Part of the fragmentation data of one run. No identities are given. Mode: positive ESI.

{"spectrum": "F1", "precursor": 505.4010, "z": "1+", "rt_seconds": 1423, "masses": [221.0836, 269.2386, 407.4452, 431.2517, 445.2217, 447.1987, 448.2227, 473.5616, 487.4890, 488.4076, 489.0539, 496.9041, 497.6089, 505.4047], "heights": [50, 53, 58, 42, 136, 108, 58, 52, 407, 221, 45, 600, 177, 999]}

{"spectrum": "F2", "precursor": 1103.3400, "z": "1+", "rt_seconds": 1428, "masses": [236.9936, 832.3777, 1053.4453, 1054.3295], "heights": [33, 21, 206, 999]}

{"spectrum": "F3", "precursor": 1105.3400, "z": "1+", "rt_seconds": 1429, "masses": [187.8210, 562.9080, 563.0961, 567.5045, 584.9294, 637.3233, 809.0385, 820.5094, 926.0676], "heights": [553, 583, 529, 527, 550, 468, 463, 999, 476]}

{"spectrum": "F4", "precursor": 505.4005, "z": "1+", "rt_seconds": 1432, "masses": [356.9395, 370.9172, 387.0764, 404.1112, 405.2486, 407.3857, 445.2922, 446.3418, 447.2318, 473.4999, 487.4298, 488.4269, 496.8681, 497.5087], "heights": [82, 94, 83, 83, 104, 131, 271, 119, 195, 78, 578, 603, 999, 273]}

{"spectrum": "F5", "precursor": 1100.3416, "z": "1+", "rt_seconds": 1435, "masses": [237.1271, 755.4300, 756.5049, 829.5109, 830.3963, 1041.7041, 1050.5066, 1051.4988, 1052.3119, 1083.0026], "heights": [45, 22, 24, 22, 30, 22, 28, 198, 999, 32]}

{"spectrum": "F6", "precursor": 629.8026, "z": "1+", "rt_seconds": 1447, "masses": [264.2696, 310.3114, 311.3161, 329.3283, 330.3319], "heights": [87, 999, 84, 281, 24]}

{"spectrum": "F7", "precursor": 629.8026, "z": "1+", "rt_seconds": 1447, "masses": [310.3343, 311.2086, 329.3080], "heights": [999, 62, 181]}

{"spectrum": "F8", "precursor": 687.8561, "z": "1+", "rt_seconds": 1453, "masses": [99.1133, 103.8961, 109.1014, 151.1500, 185.0815, 199.2307, 297.2777, 315.8979, 331.1330, 370.3501, 383.0303, 556.2408, 669.4407], "heights": [381, 358, 562, 473, 359, 330, 466, 406, 878, 406, 374, 425, 999]}

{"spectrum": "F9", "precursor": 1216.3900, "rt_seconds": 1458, "masses": [904.9272, 1041.8569, 1044.4050, 1067.1989, 1100.2783, 1131.7795, 1133.1447, 1157.8167, 1158.4457, 1175.9651, 1178.2369, 1180.2806, 1182.3612, 1199.0162], "heights": [218, 185, 148, 128, 254, 999, 162, 211, 272, 188, 149, 126, 159, 647]}

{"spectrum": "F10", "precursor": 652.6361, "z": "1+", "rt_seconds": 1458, "masses": [297.3424, 337.2913, 368.3426, 399.3818, 523.3181, 560.3329, 565.5385, 567.4974, 594.6890, 617.5372, 624.4460, 630.1938, 634.8906, 635.5644], "heights": [147, 168, 245, 176, 175, 140, 169, 168, 244, 169, 175, 127, 924, 999]}

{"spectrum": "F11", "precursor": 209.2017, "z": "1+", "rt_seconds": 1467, "masses": [85.0958, 138.1442, 139.0698, 149.0056, 151.1278, 152.1046, 163.1738, 166.8643, 167.9044, 181.1571, 182.1890, 182.8628, 191.0759, 206.2260], "heights": [35, 38, 500, 622, 61, 429, 55, 679, 65, 34, 999, 37, 971, 47]}

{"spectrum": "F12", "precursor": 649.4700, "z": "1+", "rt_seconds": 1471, "masses": [147.1177, 189.1647, 347.1790, 348.1821, 385.2308, 386.2345, 403.2411, 404.2456, 441.2940, 442.2973, 443.3003, 592.4028, 593.4062, 649.4681], "heights": [13, 12, 45, 48, 12, 21, 11, 17, 79, 188, 51, 60, 27, 999]}

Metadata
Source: Homo sapiens
Instrument: LTQ Velos ETD
Method: LC-MS/MS lipidomics, positive mode
Clinical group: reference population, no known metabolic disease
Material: cerebrospinal fluid
Study: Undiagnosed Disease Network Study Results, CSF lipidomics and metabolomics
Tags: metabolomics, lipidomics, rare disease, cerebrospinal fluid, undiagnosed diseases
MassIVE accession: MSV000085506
